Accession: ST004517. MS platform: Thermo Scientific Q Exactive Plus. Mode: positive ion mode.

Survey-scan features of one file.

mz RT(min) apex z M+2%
603.2481 0.86 2.4e6 - -
275.1234 0.86 1.8e6 - -
140.0341 0.86 1.7e6 - -
161.0808 0.86 9.8e5 - -
403.1443 0.87 6.0e5 - -
132.0956 0.88 2.0e6 - -
347.0943 0.88 1.1e6 - -
243.0376 0.88 1.1e6 - -
97.4239 0.88 8.9e5 - -
403.2178 0.88 8.4e5 - -
295.0859 0.88 5.7e5 - -
128.0444 0.88 4.8e5 - -
286.1394 0.90 4.0e6 1 -
279.1336 0.90 2.4e6 - -
82.0139 0.90 1.6e6 - -
103.1229 0.90 9.3e5 - -
324.0954 0.90 7.7e5 - -
115.0501 0.90 7.1e5 - -
131.5420 0.90 6.7e5 - -
212.0708 0.90 5.9e5 - -
221.0761 0.90 5.6e5 - -
277.0682 0.90 5.5e5 - -
100.0242 0.90 5.5e5 - -
414.1965 0.90 5.3e5 - -
229.0650 0.90 4.4e5 - -
148.1159 0.90 4.4e5 - -
363.0682 0.91 2.8e6 - -
217.1546 0.91 2.6e6 - -
151.0963 0.91 2.3e6 - -
282.1908 0.91 2.2e6 - -
408.1970 0.91 2.0e6 - -
752.3537 0.91 1.8e6 - -
90.5257 0.91 1.7e6 - -
268.1402 0.91 1.6e6 - -
94.0450 0.91 1.4e6 - -
204.1228 0.91 1.3e6 - -
246.1334 0.91 1.3e6 - -
694.3115 0.91 1.3e6 - -
87.0934 0.91 1.2e6 - -
189.0523 0.91 1.2e6 - -
336.1757 0.91 1.2e6 - -
151.0352 0.91 1.1e6 - -
110.0086 0.91 1.1e6 - -
331.0954 0.91 1.1e6 - -
188.0552 0.91 8.6e5 - -
139.5309 0.91 8.5e5 - -
226.0705 0.91 8.5e5 - -
123.0404 0.91 7.7e5 - -
83.5359 0.91 7.2e5 - -
247.1108 0.91 6.7e5 - -
170.0446 0.91 6.6e5 - -
268.1742 0.91 6.5e5 - -
290.1707 0.91 6.1e5 - -
312.1648 0.91 5.8e5 - -
370.2069 0.91 5.8e5 - -
348.1761 0.91 5.8e5 - -
84.9597 0.91 5.7e5 - -
389.1661 0.91 5.3e5 - -
242.0422 0.91 4.9e5 - -
194.1172 0.91 4.9e5 - -
175.0014 0.91 4.8e5 - -
128.0190 0.92 8.7e5 - -
187.0573 0.92 7.1e5 - -
168.1229 0.92 6.0e5 - -
248.1390 0.92 4.4e5 - -
176.0374 0.94 6.2e5 - -
188.1153 0.94 5.0e5 - -
99.5310 0.95 6.9e5 - -
279.1006 0.98 2.4e6 - -
267.1700 0.99 2.1e6 - -
195.1225 1.00 1.7e6 - -
191.0911 1.00 5.5e5 - -
103.0541 1.01 6.9e5 - -
98.5119 1.04 2.6e6 - -
182.0290 1.04 1.0e6 - -
113.9636 1.05 1.5e6 - -
172.9769 1.13 7.1e5 - -
131.1178 1.24 1.9e6 - -
159.0651 1.24 1.8e6 - -
141.9585 1.24 9.3e5 - -
182.9850 1.24 4.7e5 - -
442.1913 1.25 2.0e6 1 -
177.0756 1.25 1.5e6 - -
325.1127 1.26 2.2e6 1 -
118.0821 1.26 1.3e6 - -
106.0493 1.26 7.4e5 - -
335.1554 1.26 6.9e5 - -
222.1121 1.26 6.3e5 - -
118.0925 1.26 5.5e5 - -
203.1022 1.27 4.5e6 - -
123.0552 1.27 4.3e6 - -
280.1388 1.27 3.9e6 - -
187.0712 1.27 3.7e6 - -
324.1108 1.27 3.2e6 - -
88.0393 1.27 3.2e6 - -
186.0760 1.27 3.0e6 - -
233.1495 1.27 3.0e6 - -
168.1130 1.27 2.9e6 - -
127.0389 1.27 2.8e6 1 -
254.1246 1.27 2.8e6 - -
